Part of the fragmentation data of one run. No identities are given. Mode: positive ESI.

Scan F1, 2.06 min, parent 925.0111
{"m_z": [677.986, 789.994, 922.011, 923.014],
 "intensity": [4.0, 7.7, 100.0, 34.6]}

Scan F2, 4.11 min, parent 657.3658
{"m_z": [657.364],
 "intensity": [100.0]}

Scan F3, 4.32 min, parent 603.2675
{"m_z": [209.047, 227.059, 228.066, 245.069, 246.071, 263.082, 264.082, 415.164, 416.167, 417.169],
 "intensity": [4.9, 53.7, 9.1, 52.5, 5.4, 49.3, 7.0, 100.0, 30.4, 7.4]}

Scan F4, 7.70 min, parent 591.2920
{"m_z": [171.065, 407.200, 591.292],
 "intensity": [5.7, 5.6, 100.0]}

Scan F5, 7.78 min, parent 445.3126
{"m_z": [185.967, 201.980, 203.981, 281.955, 445.313],
 "intensity": [7.1, 4.8, 23.3, 9.1, 100.0]}

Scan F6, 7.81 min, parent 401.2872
{"m_z": [147.042, 296.295, 297.296, 298.301, 401.287],
 "intensity": [4.8, 100.0, 26.4, 4.9, 42.2]}

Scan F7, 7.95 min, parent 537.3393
{"m_z": [375.250, 537.338],
 "intensity": [2.7, 100.0]}

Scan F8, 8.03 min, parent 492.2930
{"m_z": [258.091, 401.167, 419.178, 421.172, 449.282, 492.292],
 "intensity": [4.8, 4.3, 18.7, 5.1, 7.9, 100.0]}

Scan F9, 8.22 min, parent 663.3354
{"m_z": [543.379, 663.334],
 "intensity": [7.6, 100.0]}

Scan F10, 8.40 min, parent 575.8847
{"m_z": [133.083, 144.078, 166.089, 177.112, 221.138, 289.164, 333.188, 377.216],
 "intensity": [100.0, 58.7, 70.0, 87.6, 27.7, 42.1, 63.0, 31.5]}

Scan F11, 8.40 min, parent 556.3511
{"m_z": [133.084, 144.076, 166.087, 177.113, 188.107, 333.189, 334.190, 378.217, 553.349, 553.852, 556.351],
 "intensity": [4.3, 3.9, 3.6, 3.8, 2.4, 5.2, 2.6, 2.2, 4.1, 2.7, 100.0]}

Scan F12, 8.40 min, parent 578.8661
{"m_z": [144.073, 177.110, 333.196, 578.865],
 "intensity": [10.0, 9.4, 12.3, 100.0]}

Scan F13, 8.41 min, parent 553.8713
{"m_z": [102.068, 131.067, 133.085, 144.076, 175.096, 177.113, 188.104, 221.135, 289.164, 333.188, 377.212, 419.221, 551.355, 552.353],
 "intensity": [11.6, 9.0, 24.2, 12.5, 9.2, 31.1, 15.2, 11.2, 14.6, 32.1, 18.7, 9.2, 100.0, 56.4]}

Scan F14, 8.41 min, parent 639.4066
{"m_z": [287.148, 639.406],
 "intensity": [1.8, 100.0]}

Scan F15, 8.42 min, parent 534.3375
{"m_z": [117.091, 133.085, 144.076, 177.112, 289.159, 331.175, 333.185, 334.193, 375.201, 377.214, 420.234, 531.336, 531.826, 534.338],
 "intensity": [1.9, 5.1, 4.8, 2.8, 2.5, 3.3, 4.5, 2.6, 2.1, 4.5, 1.9, 4.0, 4.5, 100.0]}

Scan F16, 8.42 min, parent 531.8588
{"m_z": [133.085, 144.075, 146.095, 166.087, 177.112, 188.101, 221.138, 289.162, 333.186, 375.202, 377.212, 419.221, 479.251],
 "intensity": [100.0, 39.5, 25.9, 29.2, 83.9, 59.4, 61.8, 39.5, 66.3, 25.9, 52.0, 29.7, 24.1]}

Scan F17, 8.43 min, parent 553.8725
{"m_z": [144.080, 166.093, 177.114, 199.098, 331.173, 333.188, 465.248, 467.244, 551.356, 552.359],
 "intensity": [3.2, 3.4, 3.4, 3.3, 3.2, 4.9, 3.1, 3.1, 100.0, 32.3]}

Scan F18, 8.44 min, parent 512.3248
{"m_z": [133.086, 144.075, 166.090, 177.111, 287.147, 289.161, 333.188, 375.201, 377.214, 385.254, 509.321, 509.813, 510.323, 512.323],
 "intensity": [4.6, 6.1, 3.0, 4.4, 1.7, 2.8, 4.5, 1.9, 3.3, 1.8, 6.3, 3.4, 2.2, 100.0]}

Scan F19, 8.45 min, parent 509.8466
{"m_z": [133.085, 144.076, 166.089, 171.062, 177.111, 221.136, 265.170, 289.159, 333.188, 377.215, 385.256, 419.238, 507.328, 508.333],
 "intensity": [17.6, 11.4, 9.6, 3.5, 8.0, 6.4, 3.5, 9.4, 16.4, 12.6, 3.7, 4.4, 100.0, 38.7]}

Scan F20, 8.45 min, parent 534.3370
{"m_z": [133.083, 144.078, 166.087, 177.110, 333.188, 534.337],
 "intensity": [8.5, 8.5, 8.3, 8.4, 5.8, 100.0]}

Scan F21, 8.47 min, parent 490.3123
{"m_z": [133.084, 144.077, 177.110, 289.160, 331.215, 333.189, 375.196, 377.217, 385.247, 481.256, 487.300, 487.803, 488.299, 490.310],
 "intensity": [5.1, 4.5, 4.0, 7.4, 2.2, 6.1, 3.1, 2.9, 2.7, 2.4, 4.7, 3.8, 2.6, 100.0]}

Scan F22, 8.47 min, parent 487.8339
{"m_z": [133.086, 144.076, 166.089, 177.111, 289.166, 333.188, 375.195, 377.217, 378.218, 385.267, 399.265, 419.229, 421.246, 481.267],
 "intensity": [100.0, 46.2, 35.2, 75.5, 20.7, 50.0, 26.6, 40.3, 21.0, 19.7, 34.6, 25.6, 20.1, 23.0]}

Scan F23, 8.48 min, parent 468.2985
{"m_z": [102.066, 133.087, 144.079, 166.090, 177.113, 221.135, 289.159, 333.183, 377.217, 419.227, 465.298, 465.797, 466.303, 468.298],
 "intensity": [3.2, 5.9, 3.1, 3.7, 8.8, 3.4, 5.3, 6.0, 5.5, 3.6, 4.0, 3.8, 4.8, 100.0]}

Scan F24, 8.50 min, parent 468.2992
{"m_z": [133.085, 134.086, 144.077, 177.114, 221.138, 289.160, 333.187, 334.189, 371.240, 377.210, 385.180, 465.298, 466.295, 468.298],
 "intensity": [3.8, 3.3, 8.6, 5.7, 5.2, 4.9, 4.6, 3.3, 4.7, 3.3, 4.9, 7.3, 4.1, 100.0]}

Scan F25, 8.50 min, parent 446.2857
{"m_z": [133.086, 144.078, 177.117, 221.145, 289.165, 333.188, 334.192, 377.217, 437.232, 443.283, 444.275, 446.285],
 "intensity": [7.1, 3.7, 6.1, 4.1, 4.8, 7.3, 5.8, 4.2, 8.1, 5.2, 5.4, 100.0]}

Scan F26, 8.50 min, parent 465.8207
{"m_z": [133.084, 177.112, 337.163, 338.169, 377.197, 463.303, 464.306],
 "intensity": [4.9, 6.4, 6.4, 3.4, 5.9, 100.0, 64.3]}

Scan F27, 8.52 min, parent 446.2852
{"m_z": [177.108, 221.138, 331.174, 377.224, 443.777, 446.285],
 "intensity": [5.7, 4.4, 4.6, 5.8, 5.0, 100.0]}

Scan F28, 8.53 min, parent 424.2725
{"m_z": [133.084, 177.110, 289.158, 324.327, 385.178, 421.765, 424.272],
 "intensity": [8.6, 10.1, 10.4, 24.7, 15.3, 9.8, 100.0]}

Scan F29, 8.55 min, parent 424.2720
{"m_z": [133.084, 324.326, 325.326, 385.177, 386.185, 424.268],
 "intensity": [4.5, 100.0, 3.8, 9.2, 4.4, 20.9]}

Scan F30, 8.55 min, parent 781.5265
{"m_z": [781.527],
 "intensity": [100.0]}

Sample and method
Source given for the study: Homo sapiens
Acquired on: maXis
Preparation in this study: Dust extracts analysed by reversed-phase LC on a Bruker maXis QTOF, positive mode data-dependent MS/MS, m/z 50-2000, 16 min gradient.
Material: child mattress dust
Health: asthma
Study: Mattress Dust
